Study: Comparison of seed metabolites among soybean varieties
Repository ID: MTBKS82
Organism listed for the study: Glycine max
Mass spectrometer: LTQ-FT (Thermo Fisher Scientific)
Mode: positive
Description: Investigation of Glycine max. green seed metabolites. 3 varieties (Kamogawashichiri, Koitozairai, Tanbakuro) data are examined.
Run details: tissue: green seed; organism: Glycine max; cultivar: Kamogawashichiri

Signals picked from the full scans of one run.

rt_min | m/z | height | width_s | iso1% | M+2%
5.40 | 287.162 | 3.0e3 | 21 | - | -
5.48 | 796.614 | 6.2e3 | 13 | - | -
5.48 | 1139.615 | 5.8e3 | 18 | 76 | -
5.48 | 1139.699 | 5.0e3 | 24 | 63 | 39
5.48 | 962.539 | 4.4e3 | 13 | - | -
5.48 | 206.887 | 4.1e3 | 7 | - | -
5.48 | 754.635 | 2.4e3 | 9 | - | -
5.52 | 710.751 | 5.8e3 | 9 | - | -
5.52 | 168.930 | 3.3e3 | 13 | - | -
5.56 | 628.666 | 1.6e3 | 9 | - | -
5.56 | 628.706 | 1.5e3 | 13 | - | -
5.59 | 626.693 | 6.7e3 | 13 | - | -
5.59 | 964.539 | 4.4e3 | 13 | - | -
5.59 | 880.577 | 4.4e3 | 13 | - | -
5.59 | 208.884 | 2.7e3 | 9 | - | -
5.59 | 710.690 | 2.5e3 | 11 | - | -
5.59 | 458.778 | 2.0e3 | 13 | - | -
5.59 | 290.853 | 1.9e3 | 13 | - | -
5.63 | 206.886 | 6.3e3 | 15 | - | -
5.63 | 878.579 | 5.0e3 | 13 | - | -
5.63 | 567.835 | 4.8e3 | 13 | - | -
5.63 | 651.797 | 4.0e3 | 6 | - | -
5.63 | 292.846 | 3.7e3 | 9 | - | -
5.63 | 374.799 | 2.8e3 | 13 | - | -
5.63 | 1139.478 | 2.4e3 | 23 | - | -
5.63 | 290.836 | 1.9e3 | 9 | - | -
5.63 | 206.880 | 1.2e3 | 13 | - | -
5.74 | 1494.639 | 3.1e3 | 33 | - | -
5.77 | 376.037 | 3.4e3 | 20 | - | -
5.84 | 810.416 | 5.7e3 | 42 | - | -
6.03 | 148.061 | 6.9e3 | 11 | - | -
6.03 | 376.028 | 1.3e3 | 38 | - | -
6.07 | 148.061 | 6.1e3 | 10 | - | -
6.11 | 594.225 | 6.1e3 | 11 | - | -
6.11 | 1249.755 | 3.1e3 | 8 | - | -
6.14 | 380.032 | 3.0e3 | 10 | - | -
6.17 | 814.284 | 6.0e3 | 8 | - | -
6.17 | 490.160 | 5.2e3 | 16 | - | -
6.17 | 810.918 | 4.9e3 | 20 | - | -
6.20 | 490.187 | 3.2e3 | 18 | - | -
6.20 | 490.152 | 2.4e3 | 14 | - | -
6.20 | 609.296 | 1.7e3 | 16 | - | -
6.25 | 324.115 | 6.5e3 | 11 | - | -
6.25 | 235.182 | 2.8e3 | 13 | - | -
6.25 | 324.108 | 2.0e3 | 9 | - | -
6.25 | 376.019 | 1.4e3 | 18 | - | -
6.29 | 519.159 | 6.0e3 | 10 | - | -
6.29 | 519.198 | 5.3e3 | 12 | - | -
6.29 | 681.231 | 3.5e3 | 10 | - | -
6.29 | 1140.658 | 3.4e3 | 16 | - | -
6.29 | 380.032 | 3.2e3 | 34 | - | -
6.29 | 1118.725 | 2.8e3 | 14 | - | -
6.29 | 476.161 | 2.3e3 | 14 | - | -
6.33 | 475.177 | 3.3e3 | 10 | - | -
6.33 | 519.151 | 2.7e3 | 10 | - | -
6.33 | 723.159 | 1.9e3 | 11 | - | -
6.33 | 432.184 | 8.1e2 | 32 | - | -
6.37 | 788.304 | 6.0e3 | 7 | - | -
6.37 | 774.288 | 3.4e3 | 13 | - | -
6.37 | 446.201 | 2.7e3 | 9 | - | -
6.37 | 1116.406 | 2.3e3 | 27 | - | -
6.41 | 522.204 | 5.6e3 | 7 | - | -
6.41 | 503.208 | 5.0e3 | 7 | - | -
6.41 | 326.116 | 4.2e3 | 7 | - | -
6.41 | 446.173 | 3.2e3 | 9 | - | -
6.41 | 543.132 | 3.0e3 | 18 | - | -
6.41 | 847.294 | 2.6e3 | 25 | - | -
6.41 | 608.239 | 2.6e3 | 9 | - | -
6.41 | 487.150 | 1.2e3 | 9 | - | -
6.41 | 343.129 | 1.2e3 | 22 | - | -
6.41 | 235.177 | 1.1e3 | 16 | - | -
6.44 | 667.230 | 5.7e3 | 13 | - | -
6.44 | 505.177 | 4.3e3 | 18 | - | -
6.44 | 325.108 | 2.6e3 | 15 | - | -
6.44 | 476.197 | 2.0e3 | 13 | - | -
6.44 | 342.139 | 1.8e3 | 13 | - | -
6.44 | 685.208 | 1.3e3 | 25 | - | -
6.44 | 1102.750 | 1.3e3 | 16 | - | -
6.44 | 432.159 | 1.2e3 | 29 | - | -
6.44 | 180.073 | 9.8e2 | 13 | - | -
6.48 | 685.240 | 6.7e3 | 25 | 46 | -
6.48 | 325.116 | 6.5e3 | 20 | 19 | -
6.48 | 381.085 | 5.9e3 | 18 | - | -
6.48 | 325.105 | 5.4e3 | 13 | - | -
6.48 | 343.124 | 4.6e3 | 13 | - | -
6.48 | 325.099 | 4.0e3 | 15 | - | -
6.48 | 325.120 | 3.8e3 | 13 | 32 | -
6.48 | 325.102 | 3.8e3 | 18 | - | -
6.48 | 360.155 | 3.7e3 | 34 | - | -
6.48 | 360.141 | 3.5e3 | 32 | - | -
6.48 | 1369.475 | 3.0e3 | 15 | 64 | -
6.48 | 523.187 | 2.3e3 | 20 | - | -
6.48 | 343.113 | 1.2e3 | 11 | - | -
6.51 | 1027.358 | 5.3e3 | 18 | 49 | -
6.51 | 264.066 | 3.9e3 | 13 | - | -
6.51 | 264.062 | 3.0e3 | 18 | - | -
6.51 | 381.074 | 2.9e3 | 22 | - | -
6.51 | 190.537 | 1.8e3 | 20 | - | -
6.51 | 667.199 | 1.2e3 | 13 | - | -
6.55 | 504.202 | 6.9e3 | 11 | - | -
6.55 | 504.175 | 6.4e3 | 11 | - | -
6.55 | 504.211 | 5.4e3 | 11 | - | -
6.55 | 264.074 | 4.2e3 | 15 | - | -
6.55 | 264.076 | 2.8e3 | 15 | - | -
6.55 | 252.094 | 1.5e3 | 9 | - | -
6.55 | 1101.782 | 1.3e3 | 32 | - | -
6.55 | 190.539 | 9.8e2 | 18 | - | -
6.55 | 343.116 | 9.3e2 | 20 | - | -
6.59 | 1188.428 | 5.7e3 | 9 | - | -
6.59 | 504.218 | 2.6e3 | 9 | - | -
6.59 | 264.064 | 2.4e3 | 15 | - | -
6.59 | 685.273 | 1.3e3 | 13 | - | -
6.62 | 724.201 | 2.4e3 | 18 | - | -
6.62 | 948.307 | 2.4e3 | 9 | - | -
6.62 | 606.187 | 2.2e3 | 9 | - | -
6.62 | 378.024 | 1.3e3 | 23 | - | -
6.62 | 446.188 | 1.1e3 | 14 | - | -
6.62 | 1102.673 | 1.1e3 | 18 | - | -
6.62 | 264.081 | 8.2e2 | 11 | - | -
6.66 | 1044.383 | 5.9e3 | 16 | 43 | -
6.66 | 864.322 | 2.5e3 | 19 | - | -
6.66 | 522.215 | 1.0e3 | 18 | - | -
6.70 | 702.232 | 3.1e3 | 16 | - | -
6.70 | 522.204 | 2.9e3 | 12 | - | -
6.70 | 702.285 | 2.7e3 | 19 | - | -
6.70 | 523.208 | 2.0e3 | 21 | - | -
6.70 | 832.294 | 1.8e3 | 9 | - | -
6.70 | 391.284 | 1.7e3 | 30 | - | -
6.70 | 723.234 | 1.5e3 | 14 | - | -
6.70 | 1101.747 | 1.3e3 | 12 | - | -
6.74 | 746.330 | 3.4e3 | 9 | - | -
6.74 | 360.160 | 2.5e3 | 34 | - | -
6.74 | 1065.313 | 1.9e3 | 19 | - | -
6.74 | 723.217 | 1.6e3 | 16 | - | -
6.78 | 378.036 | 3.6e3 | 19 | - | -
6.78 | 810.370 | 1.5e3 | 9 | - | -
6.82 | 1139.655 | 6.9e3 | 23 | 75 | -
6.92 | 641.134 | 6.9e3 | 5 | - | -
6.95 | 1218.776 | 3.3e3 | 8 | - | -
6.95 | 376.028 | 2.6e3 | 28 | - | -
6.95 | 235.176 | 2.4e3 | 16 | - | -
6.95 | 609.265 | 1.6e3 | 19 | - | -
6.98 | 643.204 | 5.8e3 | 7 | - | -
7.05 | 420.188 | 2.1e3 | 8 | - | -
7.05 | 381.085 | 1.8e3 | 38 | - | -
7.05 | 723.197 | 1.3e3 | 48 | - | -
7.12 | 552.177 | 5.6e3 | 34 | - | -
7.12 | 304.154 | 4.1e3 | 20 | - | -
7.12 | 304.157 | 2.8e3 | 15 | - | -
7.12 | 304.144 | 2.7e3 | 15 | - | -
7.12 | 1101.745 | 2.4e3 | 326 | - | -
7.12 | 360.141 | 2.3e3 | 56 | - | -
7.12 | 391.285 | 1.8e3 | 58 | - | -
7.12 | 360.132 | 1.4e3 | 33 | - | -
7.12 | 360.137 | 1.2e3 | 48 | - | -
7.12 | 1104.711 | 1.1e3 | 31 | - | -
7.12 | 381.090 | 1.1e3 | 15 | - | -
7.12 | 230.986 | 9.2e2 | 18 | - | -
7.15 | 304.138 | 1.5e3 | 18 | - | -
7.19 | 230.991 | 5.6e3 | 9 | - | -
7.19 | 423.017 | 4.0e3 | 18 | - | -
7.19 | 230.994 | 1.4e3 | 16 | - | -
7.19 | 1101.822 | 7.8e2 | 191 | - | -
7.23 | 402.088 | 3.6e3 | 16 | - | -
7.23 | 423.005 | 9.1e2 | 14 | - | -
7.23 | 230.987 | 9.0e2 | 20 | - | -
7.27 | 230.990 | 5.7e3 | 26 | - | -
7.27 | 210.061 | 4.2e3 | 12 | - | -
7.27 | 1101.783 | 1.9e3 | 363 | - | -
7.31 | 492.175 | 2.4e3 | 17 | - | -
7.31 | 1102.617 | 1.4e3 | 29 | - | -
7.31 | 407.031 | 1.2e3 | 12 | - | -
7.31 | 1102.578 | 9.4e2 | 39 | - | -
7.31 | 180.074 | 8.0e2 | 18 | - | -
7.35 | 380.032 | 4.9e3 | 244 | 20 | -
7.35 | 906.430 | 2.5e3 | 41 | 96 | -
7.35 | 379.039 | 1.7e3 | 179 | - | -
7.35 | 553.181 | 9.9e2 | 30 | - | -
7.35 | 744.207 | 8.9e2 | 10 | - | -
7.39 | 573.107 | 2.5e3 | 36 | - | -
7.39 | 376.019 | 1.2e3 | 109 | - | -
7.39 | 360.144 | 1.1e3 | 46 | - | -
7.39 | 249.206 | 8.7e2 | 18 | - | -
7.44 | 235.180 | 4.9e3 | 22 | - | -
7.44 | 382.083 | 1.2e3 | 19 | - | -
7.44 | 981.977 | 1.2e3 | 25 | - | -
7.44 | 381.074 | 9.1e2 | 39 | - | -
7.44 | 378.029 | 8.1e2 | 19 | - | -
7.48 | 490.176 | 8.8e2 | 37 | - | -
7.48 | 432.171 | 8.4e2 | 39 | - | -
7.53 | 361.154 | 1.4e3 | 46 | - | -
7.53 | 235.176 | 1.2e3 | 33 | - | -
7.53 | 377.041 | 1.1e3 | 84 | - | -
7.53 | 376.032 | 8.7e2 | 174 | - | -
7.57 | 235.180 | 5.3e3 | 88 | - | -
7.57 | 475.177 | 8.6e2 | 19 | - | -
7.62 | 391.285 | 1.6e3 | 35 | - | -
7.67 | 609.266 | 1.4e3 | 122 | - | -
7.67 | 1119.817 | 8.1e2 | 121 | - | -
7.76 | 1141.660 | 2.1e3 | 85 | - | -
